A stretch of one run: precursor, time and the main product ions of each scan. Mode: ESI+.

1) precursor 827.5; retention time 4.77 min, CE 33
STRONG (above 15% of base peak): 795.5 796.5
WEAK (below 15%): 541.3 794.9

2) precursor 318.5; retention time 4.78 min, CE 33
STRONG (above 15% of base peak): 256.3 257.3
WEAK (below 15%): 300.4 301.5

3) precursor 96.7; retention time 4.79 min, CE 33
STRONG (above 15% of base peak): 96.9
WEAK (below 15%): 55.0

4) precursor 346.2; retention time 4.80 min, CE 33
STRONG (above 15% of base peak): 155.1 173.0 213.0 275.3 293.2 311.1
WEAK (below 15%): 195.3 327.3 328.3 329.2

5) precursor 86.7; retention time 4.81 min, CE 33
STRONG (above 15% of base peak): 87.0
WEAK (below 15%): 68.8

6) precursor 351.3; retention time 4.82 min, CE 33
STRONG (above 15% of base peak): 235.2 253.2 281.2 333.4 334.4
WEAK (below 15%): 236.3 282.3 315.3

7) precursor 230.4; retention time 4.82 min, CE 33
STRONG (above 15% of base peak): 212.2 213.2

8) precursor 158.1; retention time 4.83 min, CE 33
STRONG (above 15% of base peak): 101.9 158.1
WEAK (below 15%): 57.0 103.0 116.0 139.1

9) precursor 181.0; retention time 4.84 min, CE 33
STRONG (above 15% of base peak): 133.0 133.9 135.0 163.0
WEAK (below 15%): 132.0 149.0 161.1 162.2 164.2

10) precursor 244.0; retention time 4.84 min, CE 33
STRONG (above 15% of base peak): 226.2

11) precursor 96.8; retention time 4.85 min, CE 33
STRONG (above 15% of base peak): 95.9 97.0

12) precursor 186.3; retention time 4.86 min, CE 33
STRONG (above 15% of base peak): 56.9 70.9 85.0
WEAK (below 15%): 72.0 98.9 110.0 113.0 167.1 168.2 169.1

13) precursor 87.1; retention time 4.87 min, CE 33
STRONG (above 15% of base peak): 86.9
WEAK (below 15%): 69.0

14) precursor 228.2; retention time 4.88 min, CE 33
STRONG (above 15% of base peak): 175.0 193.1 210.2 211.2
WEAK (below 15%): 94.9 97.0 109.0 147.0 151.2 159.0

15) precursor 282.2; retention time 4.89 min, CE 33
STRONG (above 15% of base peak): 250.2
WEAK (below 15%): 251.2

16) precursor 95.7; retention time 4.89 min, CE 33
STRONG (above 15% of base peak): 94.9 95.9

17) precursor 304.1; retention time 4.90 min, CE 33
STRONG (above 15% of base peak): 199.0 212.3 285.3 286.4 287.0
WEAK (below 15%): 177.1 213.4 245.3 257.4 267.3

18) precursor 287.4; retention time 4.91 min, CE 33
STRONG (above 15% of base peak): 229.2 269.3 270.3
WEAK (below 15%): 145.0 159.2 173.1 199.2 213.2 227.2 268.5

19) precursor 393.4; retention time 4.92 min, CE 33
STRONG (above 15% of base peak): 361.4 362.4

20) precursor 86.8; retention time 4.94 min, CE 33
STRONG (above 15% of base peak): 86.8
WEAK (below 15%): 69.0

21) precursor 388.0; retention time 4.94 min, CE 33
STRONG (above 15% of base peak): 241.1 269.1 281.1 287.2 351.3 369.1 370.2 371.3
WEAK (below 15%): 127.1 355.1

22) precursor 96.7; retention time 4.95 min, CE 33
STRONG (above 15% of base peak): 95.8 97.0

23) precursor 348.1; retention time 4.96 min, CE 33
STRONG (above 15% of base peak): 195.1 212.9 295.2
WEAK (below 15%): 173.0 313.0

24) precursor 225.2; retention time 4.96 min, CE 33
STRONG (above 15% of base peak): 100.0
WEAK (below 15%): 82.9 101.1 143.1 207.0

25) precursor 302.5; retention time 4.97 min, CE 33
STRONG (above 15% of base peak): 284.4 285.5
WEAK (below 15%): 87.9 102.0 106.0 258.4

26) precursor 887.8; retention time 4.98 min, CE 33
STRONG (above 15% of base peak): 391.3 609.6 804.8 805.8 830.7 831.7 844.7
WEAK (below 15%): 743.0 749.2 799.9

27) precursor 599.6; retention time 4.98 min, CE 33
STRONG (above 15% of base peak): 221.1 507.6 581.5 582.5
WEAK (below 15%): 281.2 299.4 373.3 489.5 508.6 563.6

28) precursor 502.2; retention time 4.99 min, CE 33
STRONG (above 15% of base peak): 269.3 287.3 305.1 449.3 463.9 467.1 483.3 484.4 485.5 486.3

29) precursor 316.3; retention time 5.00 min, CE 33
STRONG (above 15% of base peak): 280.3 298.3
WEAK (below 15%): 106.0 245.4 251.3 262.4 263.4 268.2 281.3 299.4

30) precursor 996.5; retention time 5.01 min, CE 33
STRONG (above 15% of base peak): 376.0 489.3 588.4 731.6 732.6 902.9 903.7 917.8 918.7 955.4

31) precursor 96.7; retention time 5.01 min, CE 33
STRONG (above 15% of base peak): 96.9
WEAK (below 15%): 68.9

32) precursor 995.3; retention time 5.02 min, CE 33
STRONG (above 15% of base peak): 376.1 489.3 588.4 852.4 855.8 884.8 917.5 918.5 955.3 956.0

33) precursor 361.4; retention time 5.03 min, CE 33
STRONG (above 15% of base peak): 219.2 343.3 344.5
WEAK (below 15%): 220.2 283.4 301.5 302.4 315.3 325.2 340.6

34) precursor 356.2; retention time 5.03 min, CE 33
STRONG (above 15% of base peak): 195.0 197.1 303.4 321.3 337.4 338.1
WEAK (below 15%): 161.1 255.2 263.4 320.4

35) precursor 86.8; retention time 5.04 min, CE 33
STRONG (above 15% of base peak): 86.9
WEAK (below 15%): 68.9

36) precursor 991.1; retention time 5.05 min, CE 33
STRONG (above 15% of base peak): 473.2 572.3 828.7 856.0 884.5 885.3 917.6 918.3 955.3 956.0

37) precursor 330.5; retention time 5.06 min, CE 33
STRONG (above 15% of base peak): 312.4 313.4
WEAK (below 15%): 102.1 106.0 268.3 286.5 294.2

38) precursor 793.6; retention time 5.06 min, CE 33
STRONG (above 15% of base peak): 631.7 632.7
WEAK (below 15%): 360.2 473.2 572.3 613.6 630.9 740.5 762.7 775.7

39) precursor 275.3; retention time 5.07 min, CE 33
STRONG (above 15% of base peak): 159.1 173.1 201.3 239.3 257.2
WEAK (below 15%): 137.0 145.1 147.0 217.3 256.3

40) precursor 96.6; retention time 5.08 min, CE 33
STRONG (above 15% of base peak): 95.9 96.9

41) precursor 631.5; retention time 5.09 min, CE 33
STRONG (above 15% of base peak): 469.4 470.4
WEAK (below 15%): 381.2

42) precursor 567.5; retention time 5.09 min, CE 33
STRONG (above 15% of base peak): 209.2 277.1 291.3 343.4 411.5 427.5 445.5 475.5 531.6 549.5

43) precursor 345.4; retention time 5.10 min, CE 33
STRONG (above 15% of base peak): 245.1 310.5 326.8 327.4 328.4
WEAK (below 15%): 246.3 284.2 298.3 309.3 315.5

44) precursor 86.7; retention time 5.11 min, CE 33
STRONG (above 15% of base peak): 86.8
WEAK (below 15%): 68.9

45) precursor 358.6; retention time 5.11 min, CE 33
STRONG (above 15% of base peak): 340.5 341.5
WEAK (below 15%): 106.1 190.2 313.2 314.4

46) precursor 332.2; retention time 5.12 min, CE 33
STRONG (above 15% of base peak): 314.9
WEAK (below 15%): 149.1

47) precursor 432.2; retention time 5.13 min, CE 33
STRONG (above 15% of base peak): 415.2
WEAK (below 15%): 295.2

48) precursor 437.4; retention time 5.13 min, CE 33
STRONG (above 15% of base peak): 303.2
WEAK (below 15%): 243.0 304.2 377.3 407.5 408.4 419.1

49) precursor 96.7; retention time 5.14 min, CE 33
STRONG (above 15% of base peak): 96.9
WEAK (below 15%): 55.0

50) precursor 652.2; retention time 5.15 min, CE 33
STRONG (above 15% of base peak): 455.0
WEAK (below 15%): 253.1 355.1 454.2 490.1

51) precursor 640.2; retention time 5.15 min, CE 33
STRONG (above 15% of base peak): 442.6 443.2
WEAK (below 15%): 239.1 253.2 340.9 355.0 478.2

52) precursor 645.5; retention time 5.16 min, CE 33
STRONG (above 15% of base peak): 483.4 484.4
WEAK (below 15%): 381.3 395.4

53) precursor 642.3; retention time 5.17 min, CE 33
STRONG (above 15% of base peak): 443.0 444.0
WEAK (below 15%): 253.0 254.2 341.0 341.9 354.9 356.0 445.2 479.1

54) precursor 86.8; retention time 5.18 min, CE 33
STRONG (above 15% of base peak): 86.1 87.0

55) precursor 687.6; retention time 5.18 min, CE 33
STRONG (above 15% of base peak): 483.4 484.3
WEAK (below 15%): 381.3

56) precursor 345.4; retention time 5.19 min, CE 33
STRONG (above 15% of base peak): 247.3 327.2 328.3
WEAK (below 15%): 248.3 288.6 291.3 303.4 309.3

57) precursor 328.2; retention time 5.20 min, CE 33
STRONG (above 15% of base peak): 235.3 275.3 293.1 309.3
WEAK (below 15%): 155.1 217.2 250.9 295.1 310.3 311.2

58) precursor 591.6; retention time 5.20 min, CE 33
STRONG (above 15% of base peak): 428.6 429.5
WEAK (below 15%): 165.1 292.4 327.6 379.6 545.5 559.4 573.5 574.5

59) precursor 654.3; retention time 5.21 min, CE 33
STRONG (above 15% of base peak): 354.9 457.0
WEAK (below 15%): 253.2 492.2

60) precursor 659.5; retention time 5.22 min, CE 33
STRONG (above 15% of base peak): 497.3 498.5
WEAK (below 15%): 395.3

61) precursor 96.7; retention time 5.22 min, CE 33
STRONG (above 15% of base peak): 95.9 97.0

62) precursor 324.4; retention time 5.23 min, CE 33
STRONG (above 15% of base peak): 99.9 287.3 288.3 305.5 306.4
WEAK (below 15%): 221.3 262.3 280.3 286.3 307.5

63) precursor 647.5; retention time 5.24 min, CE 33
STRONG (above 15% of base peak): 323.2 324.3
WEAK (below 15%): 306.4 325.4

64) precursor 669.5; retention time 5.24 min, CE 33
STRONG (above 15% of base peak): 345.6 346.4
WEAK (below 15%): 344.7 347.4

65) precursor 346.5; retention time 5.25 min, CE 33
STRONG (above 15% of base peak): 191.0 327.5 329.1
WEAK (below 15%): 208.3 237.1 273.3 290.1 291.2 309.4 328.1

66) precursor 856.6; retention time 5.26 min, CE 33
STRONG (above 15% of base peak): 780.6 824.7 838.6
WEAK (below 15%): 618.7 806.8

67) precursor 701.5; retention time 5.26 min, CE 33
STRONG (above 15% of base peak): 497.4 498.4
WEAK (below 15%): 395.2 396.4 599.4

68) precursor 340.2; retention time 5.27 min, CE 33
STRONG (above 15% of base peak): 243.2 261.3 287.2 304.3 321.7 322.3
WEAK (below 15%): 177.1 203.0 269.3 305.4

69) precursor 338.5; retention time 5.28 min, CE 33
STRONG (above 15% of base peak): 303.3 321.4
WEAK (below 15%): 149.2 226.3 240.3 254.2 268.2 282.3 304.3 322.4

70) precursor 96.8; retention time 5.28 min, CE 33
STRONG (above 15% of base peak): 95.9 96.9

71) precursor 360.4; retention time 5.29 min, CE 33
STRONG (above 15% of base peak): 343.0
WEAK (below 15%): 163.1 341.9

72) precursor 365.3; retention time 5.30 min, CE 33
STRONG (above 15% of base peak): 243.1
WEAK (below 15%): 244.2 319.3 333.3 346.6 347.4

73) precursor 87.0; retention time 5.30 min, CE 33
STRONG (above 15% of base peak): 86.9
WEAK (below 15%): 86.0

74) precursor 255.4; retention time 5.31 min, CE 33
STRONG (above 15% of base peak): 130.0
WEAK (below 15%): 131.1 156.1

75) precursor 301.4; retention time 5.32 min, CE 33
STRONG (above 15% of base peak): 245.1
WEAK (below 15%): 171.1 246.2 255.4 283.3

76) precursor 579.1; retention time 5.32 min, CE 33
STRONG (above 15% of base peak): 301.2
WEAK (below 15%): 509.4

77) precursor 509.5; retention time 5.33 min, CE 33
STRONG (above 15% of base peak): 185.1 203.1 259.2 347.4 472.3
WEAK (below 15%): 260.2 337.0 348.5 491.6 500.9

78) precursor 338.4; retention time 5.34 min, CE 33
STRONG (above 15% of base peak): 303.3 321.3
WEAK (below 15%): 149.0 198.2 226.4 240.2 254.2 268.4 285.2 304.4

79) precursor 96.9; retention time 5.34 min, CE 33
STRONG (above 15% of base peak): 95.8 96.9

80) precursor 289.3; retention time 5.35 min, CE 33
STRONG (above 15% of base peak): 271.1
WEAK (below 15%): 135.2 147.1 163.2 203.3 215.2 229.2 231.3 245.3 272.1

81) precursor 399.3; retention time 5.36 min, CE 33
STRONG (above 15% of base peak): 199.1 299.2
WEAK (below 15%): 300.2

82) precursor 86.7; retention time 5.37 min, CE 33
STRONG (above 15% of base peak): 86.8
WEAK (below 15%): 56.9 59.0 69.0

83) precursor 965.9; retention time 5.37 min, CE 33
STRONG (above 15% of base peak): 681.5 682.6 687.6
WEAK (below 15%): 519.5 525.6 688.6 803.8 804.8

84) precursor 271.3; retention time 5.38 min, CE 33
STRONG (above 15% of base peak): 147.1 159.1 161.0 173.1 175.0 177.2 187.1 201.1 215.1 229.1

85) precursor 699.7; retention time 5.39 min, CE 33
STRONG (above 15% of base peak): 537.5 538.5
WEAK (below 15%): 347.2 365.2 421.3

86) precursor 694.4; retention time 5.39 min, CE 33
STRONG (above 15% of base peak): 261.2 335.4 353.4 497.5 514.8 659.5
WEAK (below 15%): 243.3 479.4 513.6 676.7

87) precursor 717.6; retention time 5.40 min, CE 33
STRONG (above 15% of base peak): 467.4 491.4 492.5
WEAK (below 15%): 249.1 468.3

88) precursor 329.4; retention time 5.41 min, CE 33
STRONG (above 15% of base peak): 311.3 312.3

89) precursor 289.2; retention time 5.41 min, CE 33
STRONG (above 15% of base peak): 231.2 271.3
WEAK (below 15%): 123.0 133.1 135.1 160.9 165.0 201.1 215.1 245.2

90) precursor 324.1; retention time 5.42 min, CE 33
STRONG (above 15% of base peak): 100.1 221.3 280.4 287.4 288.3 291.2 305.4 306.4
WEAK (below 15%): 239.3 261.3

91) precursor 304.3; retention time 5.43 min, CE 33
STRONG (above 15% of base peak): 199.1 286.8
WEAK (below 15%): 271.3

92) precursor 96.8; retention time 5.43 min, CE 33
STRONG (above 15% of base peak): 96.0 96.9

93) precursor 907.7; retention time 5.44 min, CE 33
STRONG (above 15% of base peak): 629.4 681.5 682.5
WEAK (below 15%): 467.4 519.6 553.5 554.5 630.5 745.7 746.7

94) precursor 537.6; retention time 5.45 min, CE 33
STRONG (above 15% of base peak): 185.1 203.2 259.2 281.1 375.4 376.4 519.3
WEAK (below 15%): 260.1 481.5 503.3

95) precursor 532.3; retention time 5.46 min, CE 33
STRONG (above 15% of base peak): 335.4 353.3 497.4
WEAK (below 15%): 243.4 261.3 461.4 515.2

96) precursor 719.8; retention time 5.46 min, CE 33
STRONG (above 15% of base peak): 441.3 467.4 493.5 494.5 519.5 520.5
WEAK (below 15%): 249.3 439.3 440.3 468.5

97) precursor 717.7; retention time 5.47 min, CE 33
STRONG (above 15% of base peak): 439.3 519.6 520.5
WEAK (below 15%): 221.1 440.4 555.5

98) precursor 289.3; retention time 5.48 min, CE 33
STRONG (above 15% of base peak): 231.2 271.3
WEAK (below 15%): 133.1 135.2 161.1 201.2 205.1 215.3 233.2 245.3

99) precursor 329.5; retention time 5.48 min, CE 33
STRONG (above 15% of base peak): 311.2 312.3
WEAK (below 15%): 237.2 255.3 283.3 293.5

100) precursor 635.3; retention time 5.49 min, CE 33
STRONG (above 15% of base peak): 329.4

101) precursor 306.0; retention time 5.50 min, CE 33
STRONG (above 15% of base peak): 215.2 233.2 271.3 288.4 289.2
WEAK (below 15%): 179.3 205.2 231.3 261.2 287.4

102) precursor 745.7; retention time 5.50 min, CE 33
STRONG (above 15% of base peak): 467.4 519.5 520.5
WEAK (below 15%): 249.2 468.3 583.5

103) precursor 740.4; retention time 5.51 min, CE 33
STRONG (above 15% of base peak): 543.7 561.1
WEAK (below 15%): 283.2 335.4 495.6

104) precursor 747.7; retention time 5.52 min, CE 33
STRONG (above 15% of base peak): 467.3 468.4 469.4 519.5 520.5 521.6
WEAK (below 15%): 249.2 470.4 522.6 584.6

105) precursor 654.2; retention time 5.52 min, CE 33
STRONG (above 15% of base peak): 637.5

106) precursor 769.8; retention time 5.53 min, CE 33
STRONG (above 15% of base peak): 491.5 492.4 519.4
WEAK (below 15%): 520.4

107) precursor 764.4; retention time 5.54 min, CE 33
STRONG (above 15% of base peak): 567.6 585.6
WEAK (below 15%): 307.4 335.4 475.4 493.6 729.6 733.6

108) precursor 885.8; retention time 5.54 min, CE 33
STRONG (above 15% of base peak): 547.4 607.5 608.5
WEAK (below 15%): 548.4 575.5 579.6 857.9 858.9

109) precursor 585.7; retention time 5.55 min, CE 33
STRONG (above 15% of base peak): 475.4 493.6 494.7 511.5 566.7 567.6 568.6
WEAK (below 15%): 492.6 501.6 549.7

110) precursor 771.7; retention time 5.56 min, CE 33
STRONG (above 15% of base peak): 491.4 492.4 519.5
WEAK (below 15%): 493.5 520.5 521.5

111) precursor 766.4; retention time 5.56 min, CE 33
STRONG (above 15% of base peak): 585.7 586.7
WEAK (below 15%): 307.4 335.4 475.5 493.6 567.6 568.6 729.5

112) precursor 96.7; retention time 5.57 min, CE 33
STRONG (above 15% of base peak): 95.9
WEAK (below 15%): 96.9

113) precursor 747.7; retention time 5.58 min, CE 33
STRONG (above 15% of base peak): 467.4 521.6 522.6
WEAK (below 15%): 249.2 468.4

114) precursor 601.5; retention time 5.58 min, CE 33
STRONG (above 15% of base peak): 221.1 237.2 325.4 352.3 507.5 508.5 520.5 581.6 582.6 583.6

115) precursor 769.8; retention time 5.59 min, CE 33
STRONG (above 15% of base peak): 491.4 492.5 519.5
WEAK (below 15%): 520.5 736.7

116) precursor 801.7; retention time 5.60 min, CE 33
STRONG (above 15% of base peak): 491.4 492.4 551.5
WEAK (below 15%): 333.4 493.5 523.4 550.9 552.6 703.6 743.6

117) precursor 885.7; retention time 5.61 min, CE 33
STRONG (above 15% of base peak): 547.4 548.5 607.5 608.5 857.8
WEAK (below 15%): 575.5 579.5 629.5 659.7 858.8

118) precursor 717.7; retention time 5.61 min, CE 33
STRONG (above 15% of base peak): 439.4 440.4 493.5 519.5 520.5
WEAK (below 15%): 465.5 494.6 521.5 555.6 575.7

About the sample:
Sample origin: Nicotiana tabacum
This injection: material: leaf; strain: White Burley; method: LC-MS positive ion mode, Thermo LTQ
Data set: M-CMV infected Nicotiana tabacum
Accession: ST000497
